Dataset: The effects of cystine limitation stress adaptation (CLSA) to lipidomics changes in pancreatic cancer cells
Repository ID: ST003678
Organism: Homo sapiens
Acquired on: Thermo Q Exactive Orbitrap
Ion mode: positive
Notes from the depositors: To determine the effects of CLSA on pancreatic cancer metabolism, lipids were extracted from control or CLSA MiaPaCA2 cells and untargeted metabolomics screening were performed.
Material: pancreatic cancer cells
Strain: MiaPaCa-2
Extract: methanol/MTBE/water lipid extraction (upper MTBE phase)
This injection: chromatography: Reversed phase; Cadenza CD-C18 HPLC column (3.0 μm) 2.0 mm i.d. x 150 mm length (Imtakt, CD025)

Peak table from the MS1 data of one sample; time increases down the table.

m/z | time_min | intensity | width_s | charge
546.4364 | 13.17 | 1.4e6 | 11 | -
722.5318 | 13.17 | 8.5e5 | 9 | -
532.3483 | 13.17 | 6.8e5 | 120 | -
458.2749 | 13.17 | 5.5e5 | 32 | -
199.1807 | 13.17 | 5.4e5 | 61 | -
442.3013 | 13.17 | 3.9e5 | 35 | -
223.0966 | 13.17 | 3.7e5 | 45 | -
348.2381 | 13.21 | 2.8e6 | 142 | -
463.3098 | 13.21 | 1.1e6 | 317 | -
402.2487 | 13.21 | 1.0e6 | 315 | -
450.3067 | 13.21 | 9.3e5 | 193 | -
344.2069 | 13.21 | 7.1e5 | 253 | -
550.3587 | 13.21 | 6.9e5 | 134 | -
532.3122 | 13.21 | 4.8e5 | 24 | -
318.2638 | 13.21 | 4.6e5 | 16 | -
465.3256 | 13.21 | 4.1e5 | 35 | -
422.3115 | 13.21 | 3.8e5 | 22 | -
371.3995 | 13.25 | 5.1e6 | 12 | -
385.4152 | 13.25 | 4.3e6 | 12 | -
764.5435 | 13.25 | 2.7e6 | 12 | 1
791.5631 | 13.25 | 1.2e6 | 33 | -
370.3791 | 13.25 | 1.0e6 | 9 | -
188.1282 | 13.25 | 9.7e5 | 143 | -
314.2690 | 13.25 | 5.2e5 | 13 | -
748.5486 | 13.28 | 3.1e6 | 14 | 1
418.3166 | 13.28 | 3.9e5 | 55 | -
364.2693 | 13.32 | 1.1e6 | 136 | -
798.5633 | 13.32 | 9.4e5 | 7 | -
774.5639 | 13.37 | 1.1e6 | 61 | -
430.3165 | 13.37 | 8.3e5 | 74 | -
504.3169 | 13.37 | 7.3e5 | 54 | -
594.3849 | 13.37 | 4.7e5 | 61 | -
321.2101 | 13.37 | 3.6e5 | 38 | -
368.4251 | 13.41 | 2.6e6 | 17 | 1
460.2908 | 13.41 | 1.0e6 | 318 | -
294.1547 | 13.41 | 4.1e5 | 35 | -
554.4409 | 13.46 | 6.1e5 | 12 | -
404.2280 | 13.46 | 5.7e5 | 25 | -
488.2855 | 13.46 | 4.0e5 | 37 | -
420.2228 | 13.46 | 3.7e5 | 71 | -
326.2327 | 13.46 | 3.5e5 | 17 | -
790.5592 | 13.51 | 2.7e6 | 29 | -
477.3691 | 13.51 | 2.4e6 | 15 | 1
441.2977 | 13.51 | 2.4e6 | 16 | -
436.3423 | 13.51 | 1.6e6 | 15 | 1
765.5472 | 13.51 | 1.5e6 | 10 | -
772.5487 | 13.51 | 9.4e5 | 19 | 1
339.1415 | 13.51 | 8.9e5 | 19 | -
230.2115 | 13.51 | 8.8e5 | 323 | -
341.1572 | 13.51 | 8.2e5 | 22 | -
216.1959 | 13.51 | 8.0e5 | 49 | -
482.2600 | 13.51 | 6.9e5 | 16 | -
454.2654 | 13.51 | 6.3e5 | 33 | -
864.5734 | 13.51 | 6.1e5 | 13 | -
441.2098 | 13.51 | 6.0e5 | 13 | -
464.2494 | 13.51 | 5.8e5 | 16 | -
457.2716 | 13.51 | 5.0e5 | 23 | -
143.1544 | 13.51 | 3.9e5 | 22 | -
394.2073 | 13.51 | 3.8e5 | 35 | -
237.1697 | 13.51 | 3.7e5 | 116 | -
433.3314 | 13.57 | 6.0e6 | 16 | 1
336.2016 | 13.57 | 2.1e6 | 34 | -
746.5334 | 13.57 | 1.8e6 | 16 | -
304.1755 | 13.57 | 1.8e6 | 322 | -
413.1782 | 13.57 | 1.3e6 | 13 | -
838.5590 | 13.57 | 9.9e5 | 19 | -
397.1835 | 13.57 | 9.6e5 | 10 | -
352.1966 | 13.57 | 8.2e5 | 24 | -
280.1756 | 13.57 | 7.5e5 | 21 | -
375.2125 | 13.57 | 7.5e5 | 16 | -
714.4570 | 13.57 | 7.4e5 | 19 | -
457.2047 | 13.57 | 7.4e5 | 13 | -
269.0996 | 13.57 | 7.3e5 | 13 | -
332.1704 | 13.57 | 6.8e5 | 34 | -
327.1415 | 13.57 | 6.8e5 | 22 | -
323.1893 | 13.57 | 6.6e5 | 24 | -
271.1540 | 13.57 | 6.6e5 | 56 | -
385.1835 | 13.57 | 6.5e5 | 16 | -
396.2230 | 13.57 | 6.3e5 | 19 | -
422.2384 | 13.57 | 6.2e5 | 21 | -
365.2366 | 13.57 | 6.1e5 | 36 | -
302.1599 | 13.57 | 5.8e5 | 161 | -
283.1154 | 13.57 | 5.8e5 | 16 | -
185.2015 | 13.57 | 5.1e5 | 13 | -
331.1864 | 13.57 | 5.0e5 | 27 | -
478.2650 | 13.57 | 4.6e5 | 29 | -
211.1330 | 13.57 | 4.5e5 | 16 | -
397.4154 | 13.63 | 3.9e6 | 13 | -
534.4520 | 13.63 | 3.9e6 | 42 | -
425.4466 | 13.63 | 3.3e6 | 21 | 1
411.4310 | 13.63 | 2.6e6 | 13 | -
816.5751 | 13.63 | 1.3e6 | 40 | 1
350.1810 | 13.63 | 7.2e5 | 27 | -
402.3580 | 13.63 | 6.7e5 | 16 | -
522.2914 | 13.63 | 3.6e5 | 79 | -
264.1806 | 13.68 | 4.9e5 | 15 | -
360.2381 | 13.73 | 2.7e6 | 320 | -
342.2276 | 13.73 | 8.0e5 | 148 | -
375.2574 | 13.73 | 7.1e5 | 56 | -
330.1911 | 13.73 | 5.6e5 | 92 | -
444.3322 | 13.73 | 4.4e5 | 79 | -
446.3114 | 13.77 | 2.7e6 | 281 | -
376.2694 | 13.77 | 2.2e6 | 320 | -
288.2170 | 13.77 | 2.2e6 | 322 | 1
535.4555 | 13.77 | 1.5e6 | 42 | -
552.4834 | 13.77 | 1.1e6 | 8 | -
330.2639 | 13.77 | 9.2e5 | 146 | -
432.2595 | 13.77 | 8.3e5 | 142 | -
576.3747 | 13.77 | 5.7e5 | 26 | -
334.2589 | 13.77 | 5.2e5 | 35 | -
331.2309 | 13.77 | 4.2e5 | 19 | -
560.3796 | 13.77 | 3.9e5 | 92 | -
546.3641 | 13.77 | 3.5e5 | 47 | -
374.2902 | 13.81 | 1.2e6 | 320 | -
166.1227 | 13.81 | 1.0e6 | 285 | -
408.2594 | 13.81 | 8.5e5 | 76 | -
416.3735 | 13.81 | 6.2e5 | 10 | -
347.2624 | 13.81 | 5.4e5 | 37 | -
500.4676 | 13.81 | 4.9e5 | 12 | -
171.1573 | 13.81 | 4.9e5 | 59 | -
380.2795 | 13.81 | 4.3e5 | 30 | -
610.3800 | 13.86 | 4.6e5 | 20 | -
380.2644 | 13.89 | 7.1e5 | 31 | -
421.2992 | 13.89 | 5.5e5 | 47 | -
248.1857 | 13.89 | 3.7e5 | 73 | -
338.2174 | 13.89 | 3.5e5 | 20 | -
156.1384 | 13.93 | 1.3e6 | 328 | -
141.0910 | 13.93 | 5.2e5 | 31 | -
192.1749 | 13.93 | 4.9e5 | 22 | -
578.3901 | 13.93 | 4.0e5 | 71 | -
472.2909 | 13.93 | 3.5e5 | 40 | -
518.3328 | 13.98 | 7.7e5 | 90 | -
448.3271 | 13.98 | 7.0e5 | 113 | -
435.2786 | 13.98 | 6.0e5 | 151 | -
157.0860 | 13.98 | 4.6e5 | 25 | -
231.1228 | 13.98 | 4.2e5 | 19 | -
461.3304 | 13.98 | 3.4e5 | 39 | -
441.4780 | 14.02 | 5.2e6 | 11 | -
427.4624 | 14.02 | 2.7e6 | 11 | -
478.3014 | 14.02 | 1.6e6 | 286 | -
358.2588 | 14.02 | 1.5e6 | 179 | -
413.4467 | 14.02 | 1.0e6 | 13 | -
314.2326 | 14.02 | 6.9e5 | 217 | -
814.5597 | 14.02 | 6.8e5 | 13 | -
606.4495 | 14.02 | 6.4e5 | 11 | -
178.1592 | 14.02 | 5.1e5 | 62 | -
438.2700 | 14.02 | 5.0e5 | 47 | -
306.2275 | 14.02 | 4.7e5 | 19 | -
606.3482 | 14.02 | 3.7e5 | 32 | -
423.2786 | 14.02 | 3.5e5 | 42 | -
335.2258 | 14.02 | 3.5e5 | 53 | -
762.5282 | 14.07 | 4.4e6 | 13 | 1
390.2851 | 14.07 | 3.3e6 | 179 | -
336.2380 | 14.07 | 1.1e6 | 315 | -
840.5738 | 14.07 | 7.3e5 | 21 | 1
300.1807 | 14.07 | 5.3e5 | 170 | -
472.3274 | 14.07 | 4.0e5 | 34 | -
538.3225 | 14.11 | 3.7e5 | 50 | -
474.2702 | 14.11 | 3.7e5 | 25 | -
778.5589 | 14.11 | 3.7e5 | 19 | -
775.5679 | 14.14 | 5.8e5 | 7 | -
804.5741 | 14.14 | 5.2e5 | 21 | -
286.2379 | 14.14 | 3.5e5 | 47 | -
230.1388 | 14.19 | 4.3e5 | 39 | -
351.2571 | 14.19 | 4.1e5 | 113 | -
222.1700 | 14.19 | 3.9e5 | 26 | -
762.5642 | 14.24 | 2.1e6 | 12 | 1
168.1384 | 14.24 | 6.1e5 | 103 | -
400.3059 | 14.24 | 3.7e5 | 50 | -
143.1544 | 14.24 | 3.5e5 | 16 | -
722.5336 | 14.29 | 2.0e6 | 14 | -
401.2731 | 14.29 | 3.9e5 | 21 | -
792.5754 | 14.34 | 3.7e6 | 19 | 1
818.5908 | 14.34 | 3.0e6 | 19 | 1
182.9853 | 14.34 | 1.8e6 | 17 | -
564.4028 | 14.34 | 9.2e5 | 11 | -
314.2689 | 14.34 | 5.6e5 | 17 | -
347.2261 | 14.34 | 4.5e5 | 74 | -
318.2276 | 14.38 | 1.7e6 | 180 | -
748.5490 | 14.38 | 1.5e6 | 13 | 1
416.2645 | 14.38 | 9.9e5 | 147 | -
647.5126 | 14.38 | 8.0e5 | 11 | -
294.1918 | 14.38 | 4.1e5 | 14 | -
258.1701 | 14.38 | 4.0e5 | 74 | -
526.2861 | 14.38 | 3.9e5 | 74 | -
241.2639 | 14.38 | 3.8e5 | 41 | -
422.3115 | 14.38 | 3.8e5 | 40 | -
523.3312 | 14.38 | 3.8e5 | 27 | -
414.2489 | 14.38 | 3.5e5 | 78 | -
377.2368 | 14.42 | 6.3e5 | 116 | -
218.1388 | 14.42 | 5.9e5 | 78 | -
168.1748 | 14.42 | 5.6e5 | 163 | -
226.2279 | 14.42 | 4.4e5 | 16 | -
288.1443 | 14.42 | 3.5e5 | 19 | -
802.5950 | 14.47 | 6.8e5 | 13 | -
349.2414 | 14.47 | 5.6e5 | 71 | -
344.2796 | 14.47 | 5.1e5 | 57 | -
167.1068 | 14.47 | 4.3e5 | 40 | -
406.3164 | 14.47 | 3.7e5 | 48 | -
154.1420 | 14.47 | 3.5e5 | 155 | -
548.4678 | 14.51 | 5.7e6 | 39 | -
568.4577 | 14.51 | 4.1e6 | 10 | 1
750.5645 | 14.51 | 1.2e6 | 10 | 1
776.5795 | 14.51 | 1.2e6 | 21 | 1
180.1384 | 14.51 | 7.2e5 | 151 | -
550.4743 | 14.51 | 4.7e5 | 28 | -
465.3255 | 14.51 | 4.4e5 | 73 | -
469.3284 | 14.51 | 4.0e5 | 21 | -
172.2060 | 14.55 | 5.5e6 | 381 | -
650.4759 | 14.55 | 1.1e6 | 20 | -
389.2731 | 14.55 | 6.5e5 | 102 | -
673.5282 | 14.59 | 2.4e6 | 11 | -
824.5796 | 14.59 | 7.6e5 | 19 | -
466.3016 | 14.59 | 5.2e5 | 45 | -
356.2797 | 14.59 | 4.6e5 | 118 | -
241.2275 | 14.59 | 3.9e5 | 47 | -
488.3587 | 14.59 | 3.7e5 | 51 | -
393.2318 | 14.59 | 3.6e5 | 31 | -
567.4888 | 14.64 | 2.7e6 | 12 | -
466.3682 | 14.64 | 1.8e6 | 12 | -
676.4914 | 14.64 | 1.6e6 | 18 | 1
223.2170 | 14.64 | 4.5e5 | 47 | -
433.2545 | 14.64 | 4.1e5 | 20 | -
505.4003 | 14.64 | 3.6e5 | 24 | -
764.5442 | 14.70 | 4.5e6 | 13 | 1
448.3505 | 14.70 | 1.4e6 | 33 | -
360.2745 | 14.70 | 9.8e5 | 279 | -
348.2745 | 14.70 | 8.7e5 | 116 | -
490.3380 | 14.70 | 7.9e5 | 85 | -
550.3227 | 14.70 | 5.0e5 | 31 | -
592.3693 | 14.70 | 4.2e5 | 34 | -
416.3737 | 14.75 | 6.9e5 | 18 | -
185.1731 | 14.75 | 4.5e5 | 40 | -
790.5595 | 14.81 | 2.2e6 | 15 | -
424.2913 | 14.81 | 5.6e5 | 24 | -
202.1803 | 14.81 | 5.2e5 | 24 | -
288.2534 | 14.81 | 4.0e5 | 18 | -
378.2853 | 14.81 | 3.8e5 | 44 | -
307.1946 | 14.81 | 3.7e5 | 49 | -
464.2859 | 14.85 | 9.1e5 | 227 | -
393.2679 | 14.85 | 6.0e5 | 51 | -
235.1693 | 14.85 | 5.1e5 | 59 | -
562.3589 | 14.85 | 4.6e5 | 47 | -
516.3171 | 14.85 | 4.3e5 | 42 | -
332.2798 | 14.85 | 4.2e5 | 29 | -
421.2632 | 14.89 | 6.5e5 | 117 | -
474.3430 | 14.89 | 3.6e5 | 55 | -
508.2755 | 14.89 | 3.5e5 | 31 | -
528.4990 | 14.95 | 4.0e6 | 11 | -
444.4050 | 14.95 | 3.0e6 | 11 | -
514.4835 | 14.95 | 2.4e6 | 11 | -
486.4520 | 14.95 | 1.9e6 | 11 | -
702.5069 | 14.95 | 1.6e6 | 14 | 1
500.4676 | 14.95 | 1.4e6 | 11 | 1
814.5580 | 14.95 | 7.6e5 | 14 | -
840.5744 | 14.95 | 5.8e5 | 11 | -
472.4365 | 14.95 | 5.5e5 | 22 | -
824.5793 | 14.95 | 4.8e5 | 34 | -
782.5334 | 14.95 | 4.5e5 | 16 | -
359.2622 | 14.95 | 3.7e5 | 61 | -
818.5909 | 14.99 | 4.3e6 | 25 | 1
440.4101 | 14.99 | 1.1e6 | 14 | -
748.5490 | 14.99 | 1.1e6 | 20 | -
826.5948 | 14.99 | 5.8e5 | 26 | -
756.5171 | 14.99 | 3.6e5 | 11 | -
280.1628 | 14.99 | 3.5e5 | 42 | -
430.3896 | 15.04 | 6.8e5 | 11 | -
564.4393 | 15.04 | 5.2e5 | 11 | -
199.1807 | 15.04 | 4.2e5 | 13 | -
534.4522 | 15.08 | 3.7e6 | 13 | 1
506.4208 | 15.08 | 3.4e6 | 13 | 1
184.1697 | 15.08 | 3.1e6 | 425 | -
506.4573 | 15.08 | 2.3e6 | 10 | -
520.4727 | 15.08 | 2.1e6 | 10 | -
534.4879 | 15.08 | 1.9e6 | 10 | -
464.4101 | 15.08 | 1.5e6 | 10 | -
722.5333 | 15.08 | 7.8e5 | 10 | -
199.1887 | 15.08 | 5.7e5 | 59 | -
442.2801 | 15.08 | 3.4e5 | 19 | -
447.3470 | 15.13 | 5.3e6 | 13 | 1
750.5640 | 15.13 | 2.5e6 | 13 | 1
592.4704 | 15.13 | 1.3e6 | 11 | -
858.5344 | 15.13 | 7.7e5 | 8 | -
537.3469 | 15.13 | 4.1e5 | 56 | -
155.1067 | 15.13 | 3.9e5 | 37 | -
546.3642 | 15.13 | 3.7e5 | 82 | -
271.2267 | 15.13 | 3.6e5 | 8 | -
146.1540 | 15.13 | 3.5e5 | 40 | -
774.5642 | 15.22 | 1.6e6 | 26 | 1
798.5620 | 15.22 | 1.2e6 | 11 | 1
802.5955 | 15.22 | 9.9e5 | 22 | 1
472.3275 | 15.22 | 4.3e5 | 23 | -
610.3798 | 15.22 | 4.0e5 | 46 | -
563.4863 | 15.22 | 3.9e5 | 26 | -
170.1540 | 15.26 | 3.3e6 | 425 | -
828.5537 | 15.26 | 2.1e6 | 13 | 1
416.3733 | 15.32 | 1.8e6 | 12 | -
500.4676 | 15.32 | 1.2e6 | 17 | -
776.5440 | 15.32 | 7.0e5 | 29 | 1
386.2903 | 15.32 | 6.4e5 | 111 | -
752.5221 | 15.37 | 1.6e6 | 17 | 1
394.2804 | 15.37 | 4.2e5 | 36 | -
444.4048 | 15.37 | 3.5e5 | 12 | -
566.4549 | 15.41 | 1.7e6 | 11 | -
854.5686 | 15.41 | 1.4e6 | 8 | -
800.5801 | 15.41 | 1.4e6 | 34 | 1
244.1908 | 15.41 | 7.4e5 | 283 | -
461.3627 | 15.41 | 5.3e5 | 43 | -
165.0911 | 15.41 | 4.1e5 | 34 | -
241.2639 | 15.41 | 3.7e5 | 27 | -
778.5380 | 15.46 | 4.8e6 | 15 | 1
363.2529 | 15.46 | 2.4e6 | 333 | 1
522.3924 | 15.46 | 1.1e6 | 11 | -
227.2482 | 15.46 | 7.0e5 | 27 | -
434.3116 | 15.46 | 6.9e5 | 93 | -
548.3434 | 15.46 | 6.0e5 | 30 | -
154.1591 | 15.46 | 5.6e5 | 49 | -
534.3638 | 15.46 | 5.6e5 | 53 | -
152.0707 | 15.46 | 5.4e5 | 24 | -
516.3534 | 15.46 | 4.8e5 | 23 | -
153.1387 | 15.51 | 2.9e6 | 145 | -
393.3389 | 15.51 | 2.6e6 | 15 | -
661.5282 | 15.51 | 2.0e6 | 12 | -
372.2745 | 15.51 | 1.3e6 | 275 | -
734.5333 | 15.51 | 1.2e6 | 12 | -
562.4830 | 15.51 | 9.2e5 | 41 | -
181.1700 | 15.51 | 5.9e5 | 74 | -
195.1380 | 15.51 | 4.8e5 | 24 | -
486.3426 | 15.51 | 4.1e5 | 36 | -
182.1542 | 15.51 | 4.0e5 | 35 | -
697.3658 | 15.56 | 5.0e6 | 15 | -
145.1781 | 15.56 | 1.0e6 | 188 | -
814.5591 | 15.56 | 4.4e5 | 12 | -
142.1591 | 15.56 | 4.0e5 | 122 | -
170.1904 | 15.56 | 3.9e5 | 27 | -
143.1544 | 15.56 | 3.8e5 | 36 | -
655.3192 | 15.62 | 1.3e6 | 10 | -
213.2326 | 15.62 | 1.1e6 | 281 | -
183.1017 | 15.62 | 8.4e5 | 320 | -
664.4915 | 15.62 | 5.6e5 | 12 | -
375.2125 | 15.62 | 4.9e5 | 23 | -
728.5227 | 15.67 | 5.0e6 | 15 | 1
690.5071 | 15.71 | 9.4e5 | 19 | -
578.3539 | 15.71 | 4.1e5 | 53 | -
305.2153 | 15.71 | 3.4e5 | 46 | -
712.5276 | 15.76 | 1.4e6 | 12 | -
824.5282 | 15.76 | 1.0e6 | 10 | 1
508.2760 | 15.76 | 4.2e5 | 28 | -
308.1705 | 15.76 | 3.8e5 | 74 | -
687.5436 | 15.76 | 3.5e5 | 18 | -
182.1905 | 15.81 | 5.9e5 | 87 | -
736.4917 | 15.87 | 9.7e5 | 15 | -
195.1858 | 15.87 | 5.1e5 | 58 | -
788.6158 | 15.87 | 4.2e5 | 15 | -
550.3228 | 15.87 | 3.5e5 | 56 | -
800.5803 | 15.93 | 9.0e5 | 17 | -
449.2941 | 15.93 | 7.9e5 | 247 | -
719.5699 | 15.93 | 6.5e5 | 18 | -
566.3538 | 15.93 | 5.1e5 | 21 | -
800.5199 | 15.93 | 4.2e5 | 13 | -
437.2577 | 15.93 | 3.5e5 | 48 | -
304.2484 | 15.98 | 7.5e5 | 82 | -
327.0082 | 15.98 | 6.7e5 | 217 | -
422.2387 | 15.98 | 5.0e5 | 15 | -
291.1631 | 15.98 | 4.1e5 | 23 | -
826.5357 | 16.02 | 2.2e6 | 16 | 1
209.2013 | 16.02 | 1.1e6 | 236 | -
700.4917 | 16.02 | 1.0e6 | 16 | -
726.5072 | 16.02 | 6.1e5 | 10 | -
392.3006 | 16.02 | 5.3e5 | 34 | -
158.1904 | 16.06 | 5.0e6 | 341 | -
764.5444 | 16.06 | 2.2e6 | 10 | -
702.5069 | 16.06 | 1.8e6 | 16 | 1
240.2323 | 16.09 | 7.3e5 | 29 | -
902.5684 | 16.09 | 6.8e5 | 14 | -
850.5440 | 16.09 | 6.4e5 | 8 | -
784.5853 | 16.09 | 4.7e5 | 14 | -
421.2633 | 16.09 | 4.3e5 | 31 | -
560.3436 | 16.09 | 3.9e5 | 37 | -
187.2186 | 16.09 | 3.7e5 | 34 | -
428.2647 | 16.09 | 3.6e5 | 32 | -
375.2574 | 16.14 | 5.8e5 | 26 | -
409.3831 | 16.14 | 4.5e5 | 12 | -
294.1918 | 16.14 | 3.5e5 | 37 | -
307.1947 | 16.14 | 3.4e5 | 22 | -
717.5540 | 16.20 | 3.2e6 | 12 | -
141.1387 | 16.20 | 7.0e5 | 114 | -
244.2272 | 16.20 | 6.3e5 | 149 | -
242.2842 | 16.20 | 5.6e5 | 20 | -
712.4922 | 16.20 | 4.4e5 | 21 | -
188.2285 | 16.20 | 4.3e5 | 26 | -
522.2914 | 16.20 | 3.9e5 | 25 | -
634.4809 | 16.25 | 2.7e6 | 15 | 1
460.4151 | 16.25 | 1.5e6 | 20 | -
588.4831 | 16.25 | 6.8e5 | 18 | -
164.1435 | 16.25 | 4.3e5 | 17 | -
351.2573 | 16.25 | 3.5e5 | 18 | -
776.5797 | 16.29 | 4.0e6 | 14 | 1
900.5600 | 16.29 | 1.2e6 | 18 | 1
492.2806 | 16.29 | 7.1e5 | 24 | -
